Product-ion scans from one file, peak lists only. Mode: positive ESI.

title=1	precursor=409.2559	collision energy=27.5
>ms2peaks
101.129;1.0, 159.892;1.2, 229.948;1.3, 409.256;100.0

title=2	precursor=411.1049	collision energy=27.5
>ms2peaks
85.945;8.8, 131.084;9.6, 279.878;10.7, 411.108;100.0

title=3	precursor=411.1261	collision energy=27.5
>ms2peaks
70.066;0.8, 70.986;0.9, 160.098;0.6, 231.028;1.1, 248.831;0.8, 411.121;100.0

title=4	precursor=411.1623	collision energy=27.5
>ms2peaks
70.936;0.6, 249.110;1.2, 411.163;100.0

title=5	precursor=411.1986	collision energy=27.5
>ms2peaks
249.146;0.6, 411.198;100.0

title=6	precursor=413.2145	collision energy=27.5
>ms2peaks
70.066;0.6, 203.053;0.9, 395.205;0.7, 413.214;100.0

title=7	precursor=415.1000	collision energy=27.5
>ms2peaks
59.961;6.5, 63.058;6.0, 84.065;5.9, 98.976;15.1, 112.896;10.3, 114.893;19.7, 116.986;11.3, 124.038;6.3, 136.940;12.7, 155.882;6.0
180.127;7.0, 274.975;24.1, 292.984;17.1, 308.107;6.7, 415.100;100.0

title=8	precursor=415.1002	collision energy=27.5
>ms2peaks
56.966;13.4, 66.046;11.3, 98.976;89.6, 116.986;62.3, 134.997;34.5, 147.901;14.9, 237.026;12.9, 258.999;31.5, 274.975;60.8, 277.009;23.0
290.948;16.6, 292.985;28.8, 301.010;17.2, 415.099;100.0

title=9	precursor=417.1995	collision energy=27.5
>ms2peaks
249.157;100.0, 250.160;5.2

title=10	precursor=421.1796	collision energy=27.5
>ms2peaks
289.075;6.6, 331.122;6.0, 339.124;7.5, 346.145;11.1, 347.151;8.3, 357.137;4.4, 364.156;4.9, 365.163;5.2, 375.148;94.2, 376.150;5.6
393.158;100.0, 394.163;7.0, 398.164;14.4, 416.174;6.6

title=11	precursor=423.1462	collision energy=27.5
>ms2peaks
98.976;7.0, 258.998;4.7, 277.008;4.1, 337.109;4.1, 339.124;8.7, 351.125;31.3, 352.126;4.0, 363.125;100.0, 364.126;15.2

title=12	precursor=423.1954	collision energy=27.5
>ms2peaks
56.966;9.8, 149.059;4.7, 275.059;4.5, 289.074;7.2, 331.122;5.3, 341.141;6.6, 346.146;6.6, 347.152;5.9, 359.152;8.6, 364.154;4.2
377.163;100.0, 378.168;5.8, 395.174;75.4, 396.175;6.2, 400.180;10.5, 418.192;4.6
